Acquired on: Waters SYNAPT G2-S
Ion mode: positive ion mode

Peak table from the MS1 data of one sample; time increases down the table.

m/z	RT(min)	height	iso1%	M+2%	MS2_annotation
181.047	1.86	1.2e3	-	-
138.092	1.86	1.2e3	-	-
188.071	1.94	3.6e5	-	-
181.072	1.94	1.8e5	-	-
146.060	1.94	1.4e5	8	1
205.097	1.94	6.3e4	-	-
399.125	1.94	4.4e4	17	-
118.065	1.94	3.7e4	-	-
157.083	1.94	3.5e4	-	-
126.091	1.94	3.1e4	-	-
195.112	1.94	2.0e4	-	-
255.134	1.94	1.8e4	-	-
170.060	1.94	1.7e4	-	-
132.102	1.94	1.4e4	-	-
229.154	1.94	9.5e3	-	-
136.061	1.94	8.5e3	-	-
132.080	1.94	7.5e3	-	-
163.039	1.94	5.5e3	-	-
116.071	1.94	5.4e3	-	-
165.091	1.94	4.6e3	-	-
150.055	1.94	3.9e3	-	-
255.084	1.94	3.6e3	-	-
156.077	1.94	3.4e3	-	-
178.123	1.94	3.1e3	-	-
123.044	1.94	2.5e3	-	-
122.026	1.94	2.3e3	-	-
167.070	1.94	2.2e3	-	-
198.112	1.94	2.0e3	-	-
283.125	1.94	2.0e3	-	-
197.092	1.94	1.8e3	-	-
287.110	1.94	1.3e3	-	-
155.069	1.94	1.3e3	-	-
353.085	1.94	1.3e3	-	-
206.081	1.94	1.0e3	-	-
211.058	2.00	9.9e4	-	-
385.146	2.00	6.7e4	17	-
333.115	2.00	6.4e4	12	3
316.175	2.00	5.8e4	-	-
162.055	2.00	2.6e4	-	-
151.038	2.00	1.8e4	-	-
235.107	2.00	1.2e4	-	-
309.141	2.00	1.1e4	-	-
281.149	2.00	9.3e3	-	-
313.085	2.00	8.4e3	-	-
196.061	2.00	7.6e3	-	-
213.123	2.00	4.5e3	-	-
128.070	2.00	4.4e3	-	-
227.138	2.00	4.1e3	-	-
253.117	2.00	4.0e3	-	-
208.097	2.00	3.2e3	-	-
269.149	2.00	2.9e3	-	-
238.106	2.00	2.8e3	-	-
245.079	2.00	2.2e3	-	-
257.099	2.00	2.0e3	-	-
194.081	2.00	1.9e3	-	-
212.090	2.00	1.9e3	-	-
190.086	2.00	1.8e3	-	-
236.092	2.00	1.8e3	-	-
453.098	2.00	1.6e3	-	-
164.070	2.00	1.5e3	-	-
154.086	2.00	1.3e3	-	-
141.018	2.00	9.7e2	-	-
295.128	2.06	3.7e4	-	-
185.080	2.06	3.5e4	-	-
317.120	2.06	2.4e4	-	-
197.128	2.06	1.3e4	-	-
127.039	2.06	1.1e4	-	-
387.160	2.06	9.9e3	-	-
209.128	2.06	7.8e3	-	-
259.114	2.06	7.2e3	-	-
153.055	2.06	7.0e3	-	-
427.156	2.06	4.0e3	-	-
425.140	2.06	3.9e3	-	-
252.084	2.06	3.8e3	-	-
237.074	2.06	3.8e3	-	-
273.094	2.06	3.2e3	-	-
327.141	2.06	3.1e3	-	-
125.060	2.06	3.0e3	-	-
441.171	2.06	2.9e3	-	-
151.076	2.06	2.7e3	-	-
210.113	2.06	2.6e3	-	-
415.120	2.06	1.4e3	-	-
133.065	2.06	1.3e3	-	-
123.080	2.06	1.1e3	-	-
147.044	2.14	1.7e4	-	-
225.072	2.14	7.3e3	-	-
263.138	2.14	7.2e3	-	-
119.049	2.14	5.3e3	-	-
391.156	2.14	4.8e3	-	-
229.104	2.14	4.6e3	-	-
195.064	2.14	4.5e3	-	-
254.101	2.14	3.6e3	-	-
423.125	2.14	3.3e3	-	-
403.156	2.14	3.2e3	-	-
149.060	2.14	2.9e3	-	-
197.079	2.14	2.3e3	-	-
135.081	2.14	1.7e3	-	-
249.112	2.14	1.7e3	-	-
227.089	2.14	1.7e3	-	-
183.101	2.14	1.3e3	-	-
330.190	2.20	2.8e4	-	-	C16H28NO6+
285.084	2.20	2.5e4	-	-
395.093	2.20	2.3e4	18	-
263.102	2.20	1.4e4	-	-
342.190	2.20	1.3e4	-	-
439.156	2.20	1.2e4	-	-
381.114	2.20	9.8e3	19	-
134.060	2.20	8.4e3	-	-
219.063	2.20	7.1e3	-	-
137.060	2.20	5.9e3	-	-
179.070	2.20	5.3e3	-	-
133.101	2.20	4.4e3	-	-
427.193	2.20	3.2e3	-	-
163.075	2.20	3.0e3	-	-
205.085	2.20	2.8e3	-	-
181.085	2.20	2.7e3	-	-
151.112	2.20	2.6e3	-	-
119.086	2.20	2.4e3	-	-
105.070	2.20	2.2e3	-	-
343.136	2.20	2.1e3	-	-
231.063	2.20	1.9e3	-	-
207.064	2.20	1.9e3	-	-
187.108	2.20	1.8e3	-	-
167.107	2.20	1.6e3	-	-
313.125	2.20	1.6e3	-	-
205.122	2.20	1.4e3	-	-
161.096	2.20	1.2e3	-	-
121.101	2.20	1.2e3	-	-
437.142	2.20	1.1e3	-	-
429.172	2.20	1.1e3	-	-
130.050	2.29	1.6e6	-	-
248.091	2.29	3.2e5	-	-	C13H14NO4+
129.066	2.29	2.1e5	-	-
136.076	2.29	2.0e5	-	-
247.107	2.29	1.8e5	-	-
147.076	2.29	1.2e5	-	-
219.113	2.29	5.2e4	-	-
340.175	2.29	1.4e4	-	-
344.206	2.29	8.7e3	-	-
300.180	2.29	7.7e3	-	-
265.143	2.29	1.9e3	-	-
152.032	2.29	1.3e3	-	-
118.065	2.34	7.6e4	-	-
243.134	2.34	2.6e4	-	-
123.044	2.34	1.6e4	-	-
177.055	2.34	1.5e4	-	-
257.981	2.34	1.1e4	-	-
180.065	2.34	9.1e3	-	-
397.109	2.34	8.1e3	-	-
145.028	2.34	5.8e3	-	-
113.986	2.34	2.0e3	-	-
209.154	2.34	1.7e3	-	-
130.066	2.43	5.7e4	10	-
149.024	2.43	2.1e4	-	-
158.061	2.43	1.1e4	-	-
425.178	2.43	5.3e3	-	-
267.121	2.43	4.4e3	-	-
281.101	2.43	3.5e3	-	-
285.130	2.43	3.0e3	-	-
309.084	2.43	2.6e3	-	-
306.136	2.43	1.9e3	-	-
209.080	2.43	1.5e3	-	-
302.197	2.49	4.9e4	15	-
283.116	2.49	2.1e4	-	-
294.171	2.49	1.5e4	-	-
335.075	2.49	6.8e3	-	-
469.203	2.49	1.6e3	-	-
317.079	2.49	1.3e3	-	-
207.138	2.49	1.1e3	-	-
239.090	2.54	2.0e4	-	-
367.137	2.54	9.2e3	-	-
135.045	2.54	6.6e3	-	-
146.061	2.54	3.2e3	-	-
191.106	2.54	3.0e3	-	-
269.137	2.54	2.3e3	-	-
309.131	2.54	1.9e3	-	-
172.977	2.54	1.3e3	-	-
203.069	2.54	1.1e3	-	-
453.174	2.54	1.0e3	-	-
219.101	2.54	9.7e2	-	-
374.085	2.63	6.3e4	15	-
369.152	2.63	1.8e4	-	-
130.050	2.63	1.7e4	-	-
334.092	2.63	1.1e4	-	-
225.111	2.63	1.0e4	-	-
211.145	2.63	8.0e3	-	-
266.102	2.63	5.9e3	-	-
356.074	2.63	4.9e3	-	-
350.088	2.63	3.0e3	-	-
270.076	2.63	3.0e3	-	-
471.219	2.63	2.7e3	-	-
373.147	2.63	2.0e3	-	-
164.072	2.63	1.5e3	-	-
467.189	2.63	1.4e3	-	-
107.086	2.63	1.3e3	-	-
170.096	2.63	1.2e3	-	-
251.126	2.63	1.2e3	-	-
193.122	2.63	1.1e3	-	-
471.184	2.63	1.0e3	-	-
241.105	2.68	1.8e4	-	-
